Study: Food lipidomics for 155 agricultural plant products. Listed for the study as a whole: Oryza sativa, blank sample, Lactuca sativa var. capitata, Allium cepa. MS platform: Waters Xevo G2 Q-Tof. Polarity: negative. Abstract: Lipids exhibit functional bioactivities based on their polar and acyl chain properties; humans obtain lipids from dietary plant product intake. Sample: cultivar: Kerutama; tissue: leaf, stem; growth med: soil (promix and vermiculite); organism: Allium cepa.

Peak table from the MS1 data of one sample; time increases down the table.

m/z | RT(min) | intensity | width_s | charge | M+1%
124.0498 | 6.44 | 3.1e2 | 9 | - | -
694.4557 | 6.44 | 1.9e2 | 7 | - | -
142.8836 | 6.45 | 4.0e2 | 12 | - | -
843.5967 | 6.45 | 2.4e2 | 15 | - | -
634.5024 | 6.47 | 4.1e2 | 7 | - | -
1441.9054 | 6.47 | 2.9e2 | 10 | - | -
734.3487 | 6.50 | 7.8e2 | 7 | - | -
574.5223 | 6.50 | 6.0e2 | 8 | - | -
610.4822 | 6.50 | 4.8e2 | 6 | - | -
672.4726 | 6.50 | 4.4e2 | 5 | - | -
320.7157 | 6.50 | 3.8e2 | 5 | - | -
586.5005 | 6.51 | 8.2e2 | 7 | - | -
101.9357 | 6.51 | 2.9e2 | 6 | - | -
696.4578 | 6.51 | 2.5e2 | 7 | - | -
614.5325 | 6.54 | 6.5e2 | 7 | - | -
802.5685 | 6.54 | 2.7e2 | 13 | - | -
685.4726 | 6.56 | 5.3e2 | 9 | - | -
842.5881 | 6.56 | 3.3e2 | 14 | - | -
322.7127 | 6.56 | 2.4e2 | 9 | - | -
142.8814 | 6.57 | 7.2e2 | 4 | - | -
695.4604 | 6.57 | 6.9e2 | 9 | - | -
763.6095 | 6.57 | 4.9e2 | 6 | 1 | 59
869.5700 | 6.57 | 2.9e2 | 5 | - | -
758.6658 | 6.58 | 5.8e2 | 6 | - | -
696.4810 | 6.58 | 4.8e2 | 6 | - | -
733.6519 | 6.58 | 3.6e2 | 5 | - | -
764.6068 | 6.58 | 3.0e2 | 6 | - | -
142.8776 | 6.58 | 2.7e2 | 5 | - | -
255.8267 | 6.58 | 2.4e2 | 3 | - | -
136.0473 | 6.58 | 2.0e2 | 6 | - | -
197.8075 | 6.59 | 7.1e2 | 15 | - | -
187.9368 | 6.59 | 4.7e2 | 4 | - | -
697.4780 | 6.59 | 4.0e2 | 4 | 1 | 55
686.4727 | 6.59 | 3.9e2 | 5 | - | -
938.5506 | 6.60 | 6.6e2 | 3 | - | -
779.6993 | 6.60 | 4.0e2 | 3 | - | -
952.6309 | 6.60 | 3.3e2 | 4 | - | -
1542.8964 | 6.61 | 6.7e2 | 3 | - | -
1441.9128 | 6.61 | 3.2e2 | 3 | - | -
693.4445 | 6.62 | 3.2e2 | 5 | - | -
320.7158 | 6.63 | 2.3e2 | 4 | - | -
614.5244 | 6.64 | 4.6e2 | 2 | - | -
1466.9239 | 6.64 | 2.0e2 | 3 | - | -
199.8070 | 6.64 | 3.8e2 | 10 | - | -
878.6712 | 6.64 | 3.6e2 | 3 | - | -
162.8372 | 6.64 | 2.8e2 | 2 | - | -
201.8015 | 6.64 | 2.0e2 | 3 | - | -
879.6726 | 6.64 | 3.3e2 | 3 | - | -
110.0368 | 6.64 | 2.0e2 | 3 | - | -
153.0701 | 6.65 | 5.2e2 | 3 | - | -
123.0564 | 6.65 | 3.5e2 | 2 | - | -
142.8831 | 6.65 | 3.5e2 | 3 | - | -
772.6436 | 6.65 | 3.3e2 | 2 | - | -
324.7096 | 6.65 | 2.4e2 | 2 | - | -
879.6243 | 6.65 | 4.0e2 | 2 | - | -
618.5242 | 6.65 | 2.7e2 | 2 | - | -
685.4848 | 6.65 | 2.5e2 | 2 | - | -
465.4726 | 6.66 | 4.5e2 | 3 | - | -
889.7155 | 6.66 | 3.6e2 | 5 | - | -
854.5920 | 6.66 | 2.5e2 | 2 | - | -
572.5008 | 6.66 | 2.1e2 | 2 | - | -
150.0677 | 6.66 | 2.4e2 | 6 | - | -
613.5086 | 6.67 | 4.6e2 | 1 | - | -
134.0381 | 6.67 | 3.6e2 | 1 | - | -
952.5296 | 6.67 | 3.5e2 | 2 | - | -
615.5350 | 6.67 | 2.0e2 | 3 | - | -
842.5874 | 6.67 | 4.4e2 | 3 | - | -
913.7176 | 6.67 | 3.5e2 | 2 | - | -
162.8411 | 6.67 | 2.7e2 | 1 | - | -
569.4975 | 6.68 | 7.2e2 | 6 | - | -
904.6780 | 6.68 | 5.2e2 | 2 | - | -
127.0496 | 6.68 | 2.3e2 | 3 | - | -
696.4643 | 6.69 | 3.6e2 | 5 | - | -
124.0527 | 6.70 | 2.8e2 | 4 | - | -
187.9421 | 6.70 | 2.7e2 | 2 | - | -
972.7790 | 6.70 | 2.2e2 | 2 | - | -
670.4555 | 6.70 | 4.7e2 | 3 | - | -
123.0525 | 6.70 | 2.1e2 | 3 | - | -
159.9752 | 6.71 | 3.0e2 | 3 | - | -
673.4840 | 6.71 | 2.1e2 | 3 | - | -
872.6116 | 6.71 | 2.0e2 | 1 | - | -
144.8800 | 6.71 | 6.1e2 | 3 | - | -
586.5292 | 6.72 | 3.3e2 | 2 | - | -
586.5202 | 6.72 | 4.0e2 | 2 | - | -
856.6102 | 6.72 | 3.8e2 | 3 | - | -
1465.9071 | 6.72 | 2.8e2 | 6 | - | -
585.5245 | 6.73 | 7.5e2 | 5 | - | -
148.0505 | 6.73 | 2.9e2 | 2 | - | -
672.4588 | 6.73 | 3.1e2 | 3 | - | -
320.7127 | 6.73 | 2.9e2 | 3 | - | -
555.4782 | 6.73 | 2.7e2 | 3 | - | -
802.5627 | 6.75 | 5.6e2 | 2 | - | -
586.5286 | 6.75 | 4.2e2 | 2 | - | -
177.9049 | 6.75 | 2.8e2 | 4 | - | -
219.9474 | 6.75 | 2.3e2 | 2 | - | -
848.6075 | 6.76 | 7.7e2 | 2 | - | -
187.9407 | 6.76 | 7.1e2 | 3 | - | -
842.5969 | 6.76 | 5.4e2 | 3 | - | -
648.5248 | 6.76 | 5.1e2 | 2 | - | -
1442.9158 | 6.76 | 4.6e2 | 1 | - | -
699.4997 | 6.76 | 3.0e2 | 3 | - | -
969.5181 | 6.76 | 2.4e2 | 3 | - | -
234.8719 | 6.76 | 2.3e2 | 2 | - | -
927.5130 | 6.77 | 6.7e2 | 4 | - | -
869.5677 | 6.77 | 5.9e2 | 3 | - | -
951.5177 | 6.77 | 5.5e2 | 2 | 1 | 86
923.6839 | 6.77 | 3.0e2 | 2 | - | -
727.5839 | 6.77 | 2.6e2 | 2 | - | -
868.6754 | 6.77 | 6.8e2 | 4 | 1 | 56
587.5098 | 6.77 | 4.9e2 | 3 | - | -
162.8424 | 6.77 | 3.8e2 | 5 | - | -
451.4530 | 6.77 | 8.0e2 | 3 | 1 | 24
257.8196 | 6.77 | 7.0e2 | 4 | - | -
673.4776 | 6.77 | 4.3e2 | 2 | - | -
101.9341 | 6.77 | 3.8e2 | 2 | - | -
864.6910 | 6.77 | 3.6e2 | 2 | - | -
986.6876 | 6.77 | 2.0e2 | 3 | - | -
954.5219 | 6.78 | 4.9e2 | 3 | - | -
864.6725 | 6.78 | 4.4e2 | 2 | - | -
623.5026 | 6.78 | 4.3e2 | 1 | - | -
174.9513 | 6.78 | 4.1e2 | 2 | - | -
696.4791 | 6.78 | 4.0e2 | 1 | - | -
774.6782 | 6.78 | 3.2e2 | 6 | - | -
843.5979 | 6.78 | 2.8e2 | 3 | - | -
748.6140 | 6.78 | 4.9e2 | 2 | - | -
928.5149 | 6.78 | 3.5e2 | 2 | - | -
698.4907 | 6.78 | 2.3e2 | 2 | - | -
194.9034 | 6.78 | 2.2e2 | 3 | - | -
116.9278 | 6.78 | 1.9e2 | 6 | - | -
721.4727 | 6.79 | 7.0e2 | 3 | - | -
802.5608 | 6.79 | 5.3e2 | 2 | - | -
811.5004 | 6.79 | 3.1e2 | 3 | - | -
672.4668 | 6.79 | 6.9e2 | 2 | - | -
951.5092 | 6.79 | 6.1e2 | 3 | - | -
953.5339 | 6.79 | 3.3e2 | 5 | - | -
828.5791 | 6.79 | 2.4e2 | 1 | - | -
1035.7812 | 6.79 | 2.4e2 | 3 | - | -
261.8965 | 6.79 | 2.0e2 | 2 | - | -
863.6757 | 6.79 | 6.7e2 | 4 | - | -
955.5190 | 6.79 | 5.2e2 | 2 | - | -
124.0491 | 6.79 | 2.8e2 | 3 | - | -
725.5909 | 6.79 | 2.7e2 | 2 | - | -
743.4834 | 6.79 | 2.3e2 | 2 | - | -
1027.7823 | 6.79 | 2.0e2 | 2 | - | -
809.4997 | 6.80 | 5.9e2 | 3 | - | -
903.6872 | 6.80 | 5.2e2 | 4 | - | -
913.7073 | 6.80 | 5.1e2 | 4 | - | -
322.7115 | 6.80 | 3.1e2 | 2 | - | -
826.5467 | 6.80 | 3.1e2 | 2 | - | -
160.8426 | 6.80 | 2.8e2 | 5 | - | -
827.7099 | 6.80 | 2.3e2 | 2 | - | -
693.4549 | 6.80 | 5.8e2 | 5 | 1 | 58
697.4837 | 6.80 | 5.6e2 | 3 | - | -
802.5512 | 6.80 | 4.6e2 | 5 | - | -
231.9341 | 6.80 | 3.3e2 | 2 | - | -
139.0045 | 6.80 | 2.6e2 | 3 | - | -
942.7299 | 6.80 | 2.2e2 | 2 | - | -
699.4897 | 6.80 | 2.0e2 | 2 | - | -
770.6855 | 6.80 | 1.9e2 | 3 | - | -
199.8051 | 6.81 | 6.2e2 | 6 | - | -
673.4873 | 6.81 | 4.0e2 | 2 | - | -
904.6720 | 6.81 | 3.8e2 | 1 | - | -
836.5069 | 6.81 | 2.7e2 | 2 | - | -
1469.9371 | 6.81 | 2.1e2 | 2 | - | -
882.6616 | 6.81 | 2.0e2 | 2 | - | -
642.3259 | 6.81 | 7.9e2 | 2 | - | -
855.7124 | 6.81 | 4.6e2 | 2 | - | -
771.6977 | 6.81 | 2.7e2 | 2 | - | -
157.9330 | 6.81 | 2.0e2 | 2 | - | -
819.5314 | 6.82 | 6.1e2 | 5 | 1 | 59
255.8215 | 6.82 | 3.7e2 | 2 | - | -
182.8363 | 6.82 | 3.6e2 | 3 | - | -
137.0357 | 6.82 | 3.5e2 | 1 | - | -
517.4565 | 6.82 | 3.1e2 | 2 | - | -
144.8844 | 6.82 | 2.8e2 | 2 | - | -
177.9045 | 6.82 | 3.1e2 | 4 | - | -
871.6441 | 6.83 | 4.5e2 | 3 | - | -
642.3367 | 6.83 | 3.6e2 | 2 | - | -
123.0576 | 6.83 | 3.0e2 | 2 | - | -
134.8935 | 6.84 | 3.2e2 | 3 | - | -
697.4905 | 6.84 | 4.2e2 | 1 | - | -
672.4766 | 6.85 | 4.9e2 | 5 | - | -
585.4545 | 6.85 | 3.6e2 | 2 | - | -
640.3267 | 6.85 | 3.2e2 | 4 | - | -
1420.9422 | 6.85 | 2.2e2 | 3 | - | -
670.4509 | 6.85 | 3.5e2 | 2 | - | -
914.7001 | 6.85 | 2.2e2 | 1 | - | -
505.4973 | 6.85 | 2.1e2 | 3 | - | -
803.5699 | 6.86 | 3.8e2 | 2 | - | -
722.9732 | 6.86 | 6.5e2 | 2 | - | -
124.0508 | 6.86 | 5.5e2 | 2 | - | -
255.8206 | 6.86 | 5.3e2 | 7 | - | -
869.5587 | 6.86 | 3.0e2 | 3 | - | -
1468.9286 | 6.87 | 7.9e2 | 4 | - | -
127.0525 | 6.87 | 2.3e2 | 6 | - | -
322.7153 | 6.88 | 5.2e2 | 3 | - | -
871.6306 | 6.88 | 3.9e2 | 2 | - | -
1467.9490 | 6.88 | 3.0e2 | 5 | - | -
134.0341 | 6.89 | 3.1e2 | 4 | - | -
749.6344 | 6.89 | 2.5e2 | 6 | - | -
231.9279 | 6.90 | 2.6e2 | 4 | - | -
691.4304 | 6.90 | 2.6e2 | 6 | - | -
101.9347 | 6.91 | 3.3e2 | 4 | - | -
159.9726 | 6.91 | 2.2e2 | 5 | - | -
1544.9136 | 6.93 | 5.1e2 | 5 | - | -
696.4716 | 6.95 | 4.4e2 | 5 | - | -
1449.9630 | 6.95 | 2.1e2 | 4 | - | -
937.5356 | 6.96 | 6.8e2 | 7 | 1 | 85
153.8646 | 6.96 | 2.6e2 | 3 | - | -
144.8818 | 6.96 | 5.8e2 | 6 | - | -
631.5388 | 6.96 | 4.5e2 | 6 | - | -
672.4634 | 6.96 | 3.8e2 | 6 | - | -
257.8209 | 6.96 | 2.4e2 | 5 | - | -
951.5129 | 6.97 | 4.9e2 | 3 | - | -
200.8605 | 6.97 | 3.3e2 | 2 | - | -
637.5272 | 6.99 | 7.5e2 | 3 | - | -
642.5533 | 6.99 | 3.4e2 | 4 | - | -
616.4990 | 6.99 | 3.0e2 | 3 | - | -
842.6019 | 7.00 | 5.1e2 | 6 | - | -
883.7071 | 7.00 | 4.4e2 | 5 | - | -
134.0366 | 7.00 | 2.5e2 | 5 | - | -
107.0208 | 7.00 | 2.4e2 | 4 | - | -
160.8421 | 7.00 | 2.1e2 | 4 | - | -
219.8408 | 7.02 | 4.1e2 | 7 | - | -
1450.9896 | 7.02 | 3.6e2 | 4 | - | -
150.0631 | 7.02 | 3.2e2 | 4 | - | -
106.0405 | 7.03 | 2.9e2 | 11 | - | -
939.5318 | 7.03 | 2.3e2 | 5 | - | -
187.9394 | 7.04 | 3.2e2 | 2 | - | -
615.5383 | 7.04 | 6.6e2 | 5 | - | -
871.6359 | 7.04 | 4.9e2 | 5 | - | -
696.4750 | 7.04 | 4.6e2 | 4 | - | -
320.7196 | 7.04 | 3.2e2 | 5 | - | -
696.4628 | 7.05 | 4.5e2 | 7 | - | -
613.5177 | 7.05 | 4.2e2 | 4 | - | -
1468.9486 | 7.05 | 3.4e2 | 3 | - | -
617.5313 | 7.05 | 2.9e2 | 2 | - | -
322.7161 | 7.05 | 3.5e2 | 3 | - | -
1421.9447 | 7.05 | 2.8e2 | 5 | - | -
697.4870 | 7.06 | 2.9e2 | 3 | 1 | 54
691.4474 | 7.06 | 1.9e2 | 5 | - | -
182.8371 | 7.06 | 3.3e2 | 4 | - | -
768.7158 | 7.06 | 2.0e2 | 5 | - | -
146.8787 | 7.06 | 1.9e2 | 5 | - | -
795.6193 | 7.07 | 5.2e2 | 2 | 1 | 13
1422.9534 | 7.07 | 3.7e2 | 3 | - | -
157.0428 | 7.07 | 3.7e2 | 2 | - | -
148.0471 | 7.07 | 3.2e2 | 2 | - | -
917.7402 | 7.07 | 2.4e2 | 2 | - | -
182.8330 | 7.07 | 2.1e2 | 2 | - | -
723.4795 | 7.07 | 4.2e2 | 1 | - | -
1547.8957 | 7.07 | 3.4e2 | 2 | - | -
854.7485 | 7.08 | 4.4e2 | 3 | - | -
693.4480 | 7.08 | 4.4e2 | 10 | - | -
951.5266 | 7.08 | 2.5e2 | 4 | - | -
136.0476 | 7.08 | 2.5e2 | 2 | - | -
101.9291 | 7.08 | 2.3e2 | 1 | - | -
1548.9574 | 7.09 | 2.5e2 | 2 | - | -
670.4603 | 7.09 | 2.3e2 | 7 | - | -
159.9761 | 7.09 | 3.8e2 | 4 | - | -
672.4662 | 7.09 | 3.4e2 | 3 | - | -
127.0507 | 7.09 | 2.1e2 | 2 | - | -
106.0401 | 7.09 | 2.1e2 | 4 | - | -
916.7386 | 7.09 | 3.3e2 | 1 | - | -
201.9587 | 7.09 | 1.9e2 | 1 | - | -
187.9445 | 7.10 | 5.2e2 | 2 | - | -
871.6138 | 7.10 | 3.9e2 | 2 | - | -
1443.9410 | 7.10 | 2.5e2 | 4 | - | -
1590.8932 | 7.10 | 2.0e2 | 2 | - | -
883.6973 | 7.11 | 3.9e2 | 2 | - | -
1421.9618 | 7.11 | 4.6e2 | 1 | - | -
144.8808 | 7.11 | 4.4e2 | 3 | - | -
1546.9304 | 7.11 | 3.0e2 | 2 | - | -
695.4668 | 7.11 | 8.0e2 | 6 | 1 | 50
697.4921 | 7.11 | 4.2e2 | 2 | - | -
915.7323 | 7.11 | 3.5e2 | 2 | - | -
107.0260 | 7.11 | 3.4e2 | 2 | - | -
322.7112 | 7.12 | 6.4e2 | 3 | - | -
157.9278 | 7.12 | 4.7e2 | 2 | - | -
694.4356 | 7.12 | 3.8e2 | 1 | - | -
101.9335 | 7.12 | 4.2e2 | 2 | - | -
1545.9389 | 7.12 | 4.0e2 | 5 | - | -
1472.9701 | 7.12 | 2.6e2 | 1 | - | -
123.0580 | 7.13 | 3.2e2 | 2 | - | -
1568.9376 | 7.13 | 2.2e2 | 1 | - | -
197.8065 | 7.13 | 6.9e2 | 4 | - | -
1470.9509 | 7.13 | 6.7e2 | 2 | - | -
142.8801 | 7.13 | 5.3e2 | 2 | - | -
853.7438 | 7.13 | 4.4e2 | 2 | - | -
802.5706 | 7.13 | 3.8e2 | 3 | - | -
1444.9296 | 7.14 | 2.6e2 | 4 | - | -
200.8531 | 7.14 | 5.7e2 | 1 | - | -
127.0493 | 7.14 | 2.4e2 | 2 | - | -
134.8903 | 7.14 | 4.1e2 | 2 | - | -
691.4413 | 7.14 | 2.0e2 | 4 | - | -
947.7889 | 7.15 | 5.2e2 | 7 | 1 | 54
112.9948 | 7.15 | 2.2e2 | 3 | - | -
101.9328 | 7.15 | 2.8e2 | 1 | - | -
124.0468 | 7.15 | 2.8e2 | 2 | - | -
723.4818 | 7.16 | 4.9e2 | 2 | - | -
320.7141 | 7.16 | 7.0e2 | 2 | - | -
1469.9514 | 7.16 | 5.8e2 | 12 | - | -
694.4445 | 7.16 | 2.8e2 | 2 | - | -
842.5920 | 7.16 | 3.6e2 | 1 | - | -
159.9800 | 7.16 | 2.2e2 | 3 | - | -
1545.9147 | 7.17 | 3.8e2 | 2 | - | -
937.5378 | 7.17 | 3.8e2 | 4 | - | -
221.8425 | 7.17 | 3.6e2 | 2 | - | -
485.2851 | 7.17 | 3.2e2 | 4 | - | -
697.4843 | 7.17 | 2.0e2 | 2 | - | -
916.7259 | 7.17 | 2.0e2 | 1 | - | -
938.5390 | 7.17 | 5.4e2 | 4 | 1 | 48
142.8799 | 7.17 | 3.9e2 | 2 | - | -
1470.9787 | 7.17 | 3.6e2 | 2 | - | -
948.8121 | 7.17 | 3.5e2 | 1 | - | -
159.9731 | 7.17 | 3.0e2 | 2 | - | -
1451.9601 | 7.17 | 2.5e2 | 3 | - | -
851.7199 | 7.18 | 3.0e2 | 4 | - | -
134.0374 | 7.18 | 2.5e2 | 2 | - | -
1471.9460 | 7.18 | 2.9e2 | 2 | - | -
130.0422 | 7.18 | 2.8e2 | 1 | - | -
261.8915 | 7.18 | 2.0e2 | 4 | - | -
870.6243 | 7.19 | 5.6e2 | 5 | - | -
1421.9589 | 7.19 | 2.9e2 | 1 | - | -
952.5170 | 7.19 | 2.2e2 | 3 | - | -
672.4759 | 7.19 | 4.9e2 | 3 | 1 | 60
854.7429 | 7.19 | 3.1e2 | 4 | - | -
139.0506 | 7.19 | 2.1e2 | 1 | - | -
871.6164 | 7.19 | 2.0e2 | 2 | - | -
818.5861 | 7.19 | 4.7e2 | 2 | 1 | 77
322.7178 | 7.19 | 3.4e2 | 3 | - | -
673.4891 | 7.19 | 2.6e2 | 2 | - | -
1423.9862 | 7.19 | 1.9e2 | 1 | - | -
221.8389 | 7.20 | 3.2e2 | 3 | - | -
320.7174 | 7.20 | 2.5e2 | 2 | - | -
1470.9493 | 7.21 | 4.3e2 | 3 | - | -
697.4841 | 7.21 | 2.8e2 | 3 | - | -
853.7345 | 7.22 | 4.2e2 | 3 | - | -
106.0417 | 7.22 | 4.0e2 | 2 | - | -
670.4573 | 7.22 | 3.4e2 | 1 | - | -
142.8844 | 7.22 | 3.2e2 | 2 | - | -
1543.9123 | 7.22 | 2.3e2 | 1 | - | -
136.0519 | 7.22 | 2.2e2 | 4 | - | -
669.4582 | 7.22 | 3.9e2 | 3 | - | -
699.4955 | 7.22 | 2.4e2 | 2 | - | -
871.6333 | 7.22 | 2.2e2 | 2 | - | -
101.9328 | 7.22 | 2.1e2 | 3 | - | -
842.6036 | 7.22 | 2.8e2 | 2 | - | -
1548.9298 | 7.22 | 1.9e2 | 2 | - | -
261.8942 | 7.23 | 2.0e2 | 2 | - | -
1450.9874 | 7.23 | 5.5e2 | 3 | - | -
1567.8917 | 7.23 | 2.3e2 | 4 | - | -
123.0574 | 7.23 | 2.1e2 | 3 | - | -
221.8439 | 7.24 | 4.5e2 | 4 | - | -
694.4569 | 7.24 | 2.4e2 | 4 | - | -
129.0248 | 7.24 | 2.4e2 | 3 | - | -
1546.9420 | 7.24 | 4.0e2 | 7 | - | -
1424.9585 | 7.24 | 3.0e2 | 2 | - | -
937.5372 | 7.24 | 4.5e2 | 5 | - | -
670.4650 | 7.24 | 3.1e2 | 2 | - | -
952.5123 | 7.24 | 2.1e2 | 3 | - | -
480.4831 | 7.25 | 2.5e2 | 2 | - | -
1421.9569 | 7.25 | 2.3e2 | 3 | 1 | 106
941.7273 | 7.25 | 4.0e2 | 2 | - | -
938.5521 | 7.25 | 3.2e2 | 3 | - | -
669.4475 | 7.26 | 6.9e2 | 3 | - | -
1469.9310 | 7.26 | 3.9e2 | 3 | - | -
697.4757 | 7.26 | 2.9e2 | 2 | - | -
941.7439 | 7.26 | 5.3e2 | 3 | - | -
693.4554 | 7.26 | 4.2e2 | 5 | - | -
123.0572 | 7.26 | 2.3e2 | 4 | - | -
1545.9578 | 7.27 | 3.1e2 | 3 | - | -
148.0472 | 7.27 | 1.9e2 | 2 | - | -
1450.9740 | 7.27 | 6.5e2 | 1 | - | -
1443.9555 | 7.27 | 3.0e2 | 2 | - | -
1425.9730 | 7.27 | 2.7e2 | 1 | - | -
942.7453 | 7.27 | 3.4e2 | 3 | - | -
324.7177 | 7.27 | 2.5e2 | 4 | - | -
673.4792 | 7.27 | 2.2e2 | 1 | - | -
101.9334 | 7.28 | 4.0e2 | 2 | - | -
187.9400 | 7.28 | 3.0e2 | 2 | - | -
124.0466 | 7.28 | 2.5e2 | 3 | - | -
485.2813 | 7.28 | 5.6e2 | 1 | - | -
159.9800 | 7.28 | 3.5e2 | 2 | - | -
951.5258 | 7.28 | 2.2e2 | 2 | - | -
120.0572 | 7.28 | 2.1e2 | 4 | - | -
842.5980 | 7.29 | 4.1e2 | 2 | - | -
134.0370 | 7.29 | 3.4e2 | 3 | - | -
871.6293 | 7.29 | 2.7e2 | 2 | - | -
127.0503 | 7.29 | 2.2e2 | 2 | - | -
1088.8614 | 7.29 | 6.7e2 | 3 | - | -
322.7161 | 7.29 | 4.1e2 | 7 | - | -
697.4810 | 7.29 | 3.4e2 | 3 | - | -
160.8409 | 7.29 | 3.2e2 | 3 | - | -
669.4521 | 7.30 | 7.6e2 | 1 | - | -
1424.9798 | 7.30 | 3.2e2 | 2 | - | -
533.5322 | 7.30 | 5.1e2 | 3 | 1 | 49
199.8057 | 7.30 | 4.4e2 | 7 | - | -
159.9764 | 7.30 | 2.6e2 | 3 | - | -
1567.9023 | 7.30 | 1.9e2 | 3 | - | -
